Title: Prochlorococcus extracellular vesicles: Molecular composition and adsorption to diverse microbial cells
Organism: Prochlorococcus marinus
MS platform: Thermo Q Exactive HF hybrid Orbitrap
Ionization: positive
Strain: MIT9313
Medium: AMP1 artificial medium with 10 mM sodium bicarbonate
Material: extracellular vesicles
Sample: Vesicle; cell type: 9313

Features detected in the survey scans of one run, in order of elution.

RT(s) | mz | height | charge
2 | 143.107 | 5.8e5 | -
2 | 117.091 | 4.7e5 | -
2 | 127.112 | 4.6e5 | -
2 | 139.075 | 4.4e5 | -
2 | 153.091 | 3.9e5 | -
2 | 167.106 | 3.5e5 | -
2 | 125.023 | 2.2e5 | -
2 | 133.068 | 2.2e5 | -
2 | 129.128 | 2.1e5 | -
2 | 104.050 | 2.1e5 | -
2 | 129.055 | 1.9e5 | -
2 | 167.055 | 1.8e5 | -
2 | 121.032 | 1.4e5 | -
2 | 143.070 | 1.4e5 | -
2 | 147.044 | 1.3e5 | -
2 | 117.055 | 1.3e5 | -
2 | 169.159 | 1.1e5 | -
2 | 131.070 | 1.1e5 | -
2 | 157.086 | 1.0e5 | -
2 | 122.060 | 1.0e5 | -
2 | 169.086 | 9.6e4 | -
3 | 159.026 | 5.6e5 | -
3 | 125.060 | 5.3e5 | -
3 | 169.122 | 5.0e5 | -
3 | 105.045 | 4.6e5 | -
3 | 103.076 | 4.6e5 | -
3 | 228.105 | 4.1e5 | -
3 | 97.102 | 3.8e5 | -
3 | 214.900 | 3.6e5 | -
3 | 109.029 | 3.4e5 | -
3 | 213.283 | 3.3e5 | -
3 | 208.043 | 3.3e5 | -
3 | 155.107 | 2.9e5 | -
3 | 165.091 | 2.8e5 | -
3 | 147.080 | 2.7e5 | -
3 | 159.117 | 2.5e5 | -
3 | 154.131 | 2.0e5 | -
3 | 117.070 | 1.8e5 | -
3 | 218.084 | 1.1e5 | -
3 | 125.006 | 1.1e5 | -
3 | 144.138 | 8.6e4 | -
3 | 131.049 | 6.7e4 | -
4 | 226.053 | 3.0e5 | -
4 | 186.022 | 2.9e5 | -
4 | 184.042 | 2.8e5 | -
4 | 128.107 | 2.5e5 | -
4 | 111.117 | 2.4e5 | -
4 | 116.053 | 2.1e5 | -
4 | 142.000 | 2.0e5 | -
4 | 198.185 | 1.8e5 | -
4 | 151.148 | 1.8e5 | -
4 | 183.102 | 1.4e5 | -
4 | 157.158 | 1.3e5 | -
4 | 175.054 | 8.3e4 | -
5 | 149.082 | 4.6e5 | -
5 | 81.045 | 3.2e5 | -
5 | 157.122 | 3.1e5 | -
5 | 109.040 | 2.8e5 | -
5 | 161.082 | 2.4e5 | -
5 | 154.061 | 1.9e5 | -
5 | 202.109 | 1.6e5 | -
6 | 116.071 | 4.5e5 | -
6 | 93.022 | 3.4e5 | -
6 | 114.055 | 2.6e5 | -
6 | 236.074 | 2.3e5 | -
6 | 150.066 | 1.7e5 | -
6 | 142.086 | 1.1e5 | -
7 | 141.066 | 5.8e5 | -
7 | 156.077 | 5.7e5 | -
7 | 181.108 | 5.5e5 | -
7 | 158.129 | 5.4e5 | -
7 | 157.097 | 5.3e5 | -
7 | 154.134 | 5.3e5 | -
7 | 155.118 | 5.2e5 | -
7 | 183.124 | 5.2e5 | -
7 | 153.077 | 5.0e5 | -
7 | 167.129 | 4.7e5 | -
7 | 172.108 | 4.7e5 | -
7 | 155.081 | 4.5e5 | -
7 | 182.092 | 4.5e5 | -
7 | 96.056 | 4.2e5 | -
7 | 153.102 | 4.2e5 | -
7 | 182.129 | 4.0e5 | -
7 | 157.108 | 3.9e5 | -
7 | 169.097 | 3.9e5 | -
7 | 143.118 | 3.8e5 | -
7 | 163.098 | 3.8e5 | -
7 | 195.124 | 3.8e5 | -
7 | 186.124 | 3.8e5 | -
7 | 141.077 | 3.8e5 | -
7 | 168.077 | 3.7e5 | -
7 | 123.092 | 3.7e5 | -
7 | 197.140 | 3.7e5 | -
7 | 108.056 | 3.6e5 | -
7 | 110.060 | 3.6e5 | -
7 | 180.113 | 3.5e5 | -
7 | 144.102 | 3.3e5 | -
7 | 196.108 | 3.2e5 | -
7 | 171.124 | 3.1e5 | -
7 | 96.045 | 3.1e5 | -
7 | 159.077 | 3.0e5 | -
7 | 199.119 | 3.0e5 | -
7 | 172.144 | 2.9e5 | -
7 | 193.109 | 2.9e5 | -
7 | 148.087 | 2.8e5 | -
7 | 209.140 | 2.8e5 | -
7 | 198.124 | 2.7e5 | -
7 | 137.107 | 2.6e5 | -
7 | 211.119 | 2.6e5 | -
7 | 166.134 | 2.6e5 | -
7 | 159.113 | 2.5e5 | -
7 | 183.088 | 2.5e5 | -
7 | 213.135 | 2.4e5 | -
7 | 186.087 | 2.3e5 | -
7 | 209.103 | 2.2e5 | -
7 | 177.114 | 2.1e5 | -
7 | 137.071 | 2.1e5 | -
7 | 86.097 | 2.0e5 | -
7 | 134.071 | 2.0e5 | -
7 | 191.129 | 2.0e5 | -
7 | 179.129 | 2.0e5 | -
7 | 185.140 | 1.9e5 | -
7 | 165.077 | 1.9e5 | -
7 | 201.135 | 1.9e5 | -
7 | 187.119 | 1.9e5 | -
7 | 128.071 | 1.8e5 | -
7 | 167.082 | 1.8e5 | -
7 | 181.145 | 1.8e5 | -
7 | 173.092 | 1.8e5 | -
7 | 142.134 | 1.7e5 | -
7 | 196.145 | 1.7e5 | -
7 | 185.092 | 1.7e5 | -
7 | 178.098 | 1.7e5 | -
7 | 194.140 | 1.7e5 | -
7 | 84.081 | 1.7e5 | -
7 | 183.113 | 1.7e5 | -
7 | 169.072 | 1.7e5 | -
7 | 206.140 | 1.6e5 | -
7 | 210.135 | 1.6e5 | -
7 | 200.103 | 1.5e5 | -
7 | 187.108 | 1.5e5 | -
7 | 153.066 | 1.5e5 | -
7 | 193.145 | 1.4e5 | -
7 | 222.135 | 1.4e5 | -
7 | 171.076 | 1.4e5 | -
7 | 195.161 | 1.3e5 | -
7 | 238.130 | 1.3e5 | -
7 | 171.088 | 1.3e5 | -
7 | 139.050 | 1.2e5 | -
7 | 180.077 | 1.2e5 | -
7 | 224.151 | 1.2e5 | -
7 | 212.151 | 1.2e5 | -
7 | 194.104 | 1.1e5 | -
7 | 220.119 | 1.0e5 | -
8 | 107.967 | 2.7e5 | -
8 | 436.152 | 2.2e5 | -
8 | 173.140 | 1.9e5 | -
8 | 180.124 | 1.8e5 | -
8 | 151.087 | 1.7e5 | -
8 | 367.094 | 1.7e5 | -
8 | 205.109 | 1.2e5 | -
8 | 136.076 | 1.2e5 | -
8 | 124.076 | 1.1e5 | -
9 | 127.098 | 2.7e5 | -
9 | 295.025 | 1.3e5 | -
10 | 318.112 | 4.8e4 | -
11 | 218.104 | 5.3e4 | -
11 | 160.076 | 4.4e4 | -
12 | 244.002 | 7.9e4 | -
12 | 180.088 | 5.2e4 | -
12 | 91.030 | 4.7e4 | -
13 | 192.088 | 8.1e4 | -
13 | 150.077 | 7.0e4 | -
13 | 152.093 | 6.8e4 | -
13 | 106.066 | 6.5e4 | -
13 | 120.081 | 5.2e4 | -
13 | 284.197 | 3.9e4 | -
14 | 136.022 | 6.1e4 | -
14 | 172.153 | 5.3e4 | -
15 | 220.170 | 9.1e4 | -
16 | 91.051 | 8.8e4 | -
17 | 88.113 | 2.6e5 | -
17 | 124.041 | 6.2e4 | -
17 | 432.281 | 4.4e4 | -
18 | 80.948 | 1.2e5 | -
18 | 130.065 | 9.5e4 | -
18 | 95.069 | 4.9e4 | -
19 | 108.081 | 2.5e5 | -
19 | 158.096 | 1.4e5 | -
19 | 122.097 | 1.4e5 | -
19 | 150.128 | 5.6e4 | -
19 | 102.034 | 3.9e4 | -
20 | 116.107 | 2.8e5 | -
20 | 179.064 | 7.3e4 | -
20 | 357.099 | 6.5e4 | -
21 | 148.112 | 4.2e4 | -
22 | 536.166 | 1.2e5 | 1
22 | 294.952 | 7.5e4 | -
22 | 194.129 | 5.2e4 | -
22 | 134.096 | 4.7e4 | -
27 | 136.112 | 7.3e4 | -
32 | 104.107 | 2.1e5 | -
32 | 103.132 | 8.9e4 | -
36 | 124.041 | 6.1e4 | -
40 | 265.264 | 4.0e4 | -
41 | 132.081 | 4.4e4 | -
44 | 324.077 | 4.8e4 | -
44 | 185.115 | 6.2e4 | -
44 | 532.204 | 5.3e4 | -
44 | 96.922 | 4.5e4 | -
44 | 216.086 | 4.4e4 | -
44 | 264.159 | 3.9e4 | -
45 | 335.978 | 1.5e5 | -
45 | 184.920 | 6.5e4 | -
45 | 310.926 | 5.7e4 | -
45 | 245.150 | 4.1e4 | -
46 | 195.149 | 5.1e4 | -
50 | 183.143 | 4.9e4 | -
51 | 101.116 | 4.5e4 | -
51 | 84.058 | 4.2e4 | -
53 | 587.454 | 1.4e5 | 1
53 | 183.113 | 4.0e4 | -
56 | 124.041 | 7.1e4 | -
56 | 265.264 | 4.0e4 | -
57 | 242.967 | 4.9e4 | -
57 | 209.201 | 4.0e4 | -
58 | 531.201 | 3.3e5 | -
58 | 351.952 | 5.2e4 | -
58 | 185.092 | 4.2e4 | -
59 | 365.136 | 4.0e4 | -
60 | 405.200 | 1.5e5 | -
60 | 506.040 | 4.6e4 | -
61 | 381.110 | 7.4e4 | -
61 | 279.019 | 4.4e4 | -
63 | 182.190 | 4.5e4 | -
64 | 157.170 | 4.2e5 | -
64 | 452.147 | 1.9e5 | -
64 | 335.158 | 5.4e4 | -
64 | 334.022 | 5.2e4 | -
64 | 249.185 | 3.9e4 | -
65 | 165.071 | 6.1e4 | -
67 | 432.280 | 4.1e4 | -
67 | 663.454 | 3.9e4 | -
68 | 404.032 | 6.2e4 | -
69 | 290.884 | 4.9e4 | -
69 | 158.173 | 4.6e4 | -
70 | 251.173 | 6.5e4 | -
71 | 156.042 | 2.0e5 | -
71 | 82.946 | 4.3e4 | -
71 | 197.103 | 4.2e4 | -
71 | 169.134 | 3.9e4 | -
74 | 124.041 | 6.0e4 | -
75 | 197.129 | 4.5e4 | -
75 | 120.102 | 4.0e4 | -
76 | 319.055 | 1.5e5 | -
76 | 377.004 | 8.5e4 | -
76 | 339.345 | 6.4e4 | -
76 | 140.057 | 4.3e4 | -
76 | 199.108 | 4.2e4 | -
76 | 220.119 | 4.0e4 | -
84 | 124.041 | 6.3e4 | -
85 | 160.076 | 4.1e4 | -
87 | 373.094 | 1.1e5 | -
87 | 445.165 | 1.1e5 | -
90 | 530.143 | 5.1e4 | -
92 | 463.163 | 5.8e4 | -
93 | 144.081 | 8.4e4 | -
94 | 143.120 | 1.3e5 | -
94 | 274.057 | 4.4e4 | -
94 | 84.058 | 4.3e4 | -
96 | 223.192 | 5.1e4 | -
96 | 106.066 | 4.7e4 | -
97 | 304.285 | 4.1e4 | -
98 | 151.061 | 4.5e4 | -
98 | 199.108 | 4.1e4 | -
98 | 189.114 | 5.2e4 | -
98 | 197.103 | 4.5e4 | -
98 | 202.975 | 3.9e4 | -
99 | 285.029 | 7.0e4 | -
99 | 324.077 | 5.7e4 | -
99 | 124.041 | 5.0e4 | -
99 | 232.119 | 4.4e4 | -
99 | 207.186 | 4.1e4 | -
100 | 306.181 | 6.3e4 | -
101 | 736.513 | 2.5e5 | 1
101 | 547.473 | 1.8e5 | 1
101 | 815.496 | 1.5e5 | 1
101 | 300.192 | 1.5e5 | -
101 | 400.244 | 1.5e5 | -
101 | 354.051 | 1.4e5 | -
101 | 817.511 | 1.2e5 | 1
101 | 444.271 | 1.1e5 | -
101 | 840.587 | 1.1e5 | 1
101 | 336.326 | 9.8e4 | -
101 | 415.212 | 8.3e4 | -
101 | 836.555 | 8.0e4 | -
101 | 352.201 | 7.9e4 | -
101 | 244.191 | 6.4e4 | -
101 | 284.197 | 6.4e4 | -
101 | 273.148 | 6.0e4 | -
101 | 492.324 | 5.4e4 | -
101 | 549.488 | 4.9e4 | -
101 | 148.112 | 4.8e4 | -
101 | 216.124 | 4.6e4 | -
101 | 147.080 | 4.1e4 | -
102 | 796.488 | 4.8e5 | 1
102 | 824.519 | 4.3e5 | 1
102 | 806.509 | 2.7e5 | 1
102 | 826.534 | 2.4e5 | 1
102 | 789.480 | 2.2e5 | 1
102 | 787.465 | 1.9e5 | 1
102 | 313.176 | 1.4e5 | -
102 | 756.493 | 1.3e5 | 1
102 | 313.274 | 1.1e5 | -
102 | 828.549 | 9.9e4 | 1
102 | 383.218 | 7.9e4 | -
102 | 838.572 | 7.4e4 | -
102 | 854.565 | 7.3e4 | -
102 | 539.289 | 6.7e4 | -
102 | 511.257 | 6.6e4 | -
102 | 536.350 | 6.6e4 | -
102 | 813.478 | 6.4e4 | -
102 | 785.446 | 5.9e4 | -
102 | 297.160 | 5.2e4 | -
102 | 734.498 | 5.2e4 | -
102 | 801.444 | 5.0e4 | -
102 | 809.445 | 4.0e4 | -
103 | 798.500 | 1.9e5 | 1
103 | 423.183 | 1.3e5 | -
103 | 842.529 | 9.5e4 | 1
103 | 285.242 | 8.6e4 | -
103 | 840.515 | 6.9e4 | -
103 | 822.504 | 4.6e4 | -
103 | 216.086 | 4.5e4 | -
103 | 365.207 | 4.5e4 | -
103 | 269.035 | 4.4e4 | -
103 | 173.128 | 4.0e4 | -
104 | 142.119 | 1.6e5 | -
104 | 257.150 | 6.7e4 | -
104 | 811.461 | 6.6e4 | -
104 | 814.492 | 5.9e4 | -
104 | 374.229 | 5.0e4 | -
104 | 162.103 | 4.8e4 | -
104 | 211.119 | 4.4e4 | -
104 | 198.112 | 4.1e4 | -
104 | 245.150 | 4.1e4 | -
104 | 264.159 | 4.0e4 | -
104 | 279.019 | 3.9e4 | -
105 | 244.002 | 9.4e4 | -
105 | 388.197 | 9.3e4 | -
105 | 206.025 | 8.8e4 | -
105 | 266.007 | 5.3e4 | -
105 | 340.882 | 4.2e4 | -
105 | 220.119 | 4.1e4 | -
105 | 123.075 | 4.0e4 | -
105 | 199.119 | 3.9e4 | -
106 | 474.234 | 1.6e5 | -
106 | 577.281 | 9.0e4 | -
107 | 466.176 | 2.6e5 | 1
107 | 352.321 | 7.0e4 | -
107 | 124.041 | 6.3e4 | -
107 | 371.363 | 5.5e4 | -
107 | 555.318 | 5.4e4 | -
107 | 680.480 | 4.7e4 | -
107 | 663.454 | 3.9e4 | -
108 | 463.163 | 3.9e4 | -
109 | 293.191 | 1.5e5 | 2
110 | 132.081 | 4.1e4 | -
112 | 574.326 | 8.6e4 | -
112 | 554.176 | 7.8e4 | -
112 | 702.214 | 7.6e4 | -
112 | 628.195 | 7.5e4 | -
112 | 684.203 | 5.8e4 | -
112 | 347.181 | 5.5e4 | -
112 | 374.217 | 4.9e4 | -
113 | 552.433 | 4.8e5 | 1
113 | 452.337 | 4.5e5 | 1
113 | 447.347 | 7.3e4 | -
113 | 336.157 | 5.4e4 | -
114 | 531.391 | 5.0e5 | 1
114 | 413.266 | 4.8e5 | 1
114 | 149.023 | 3.8e5 | -
114 | 190.050 | 2.7e5 | -
114 | 429.240 | 2.6e5 | 1
114 | 436.342 | 2.4e5 | 1
114 | 585.430 | 2.4e5 | 1
114 | 284.214 | 2.4e5 | 2
114 | 567.420 | 1.5e5 | -
114 | 377.284 | 1.4e5 | -
114 | 551.425 | 9.2e4 | -
114 | 583.415 | 9.2e4 | -
114 | 279.159 | 7.6e4 | -
114 | 121.029 | 5.6e4 | -
115 | 584.421 | 7.0e4 | -
115 | 351.268 | 5.7e4 | -
115 | 181.122 | 4.5e4 | -
115 | 209.201 | 4.4e4 | -
115 | 249.185 | 4.3e4 | -
115 | 523.472 | 4.2e4 | -
116 | 762.573 | 1.8e5 | 1
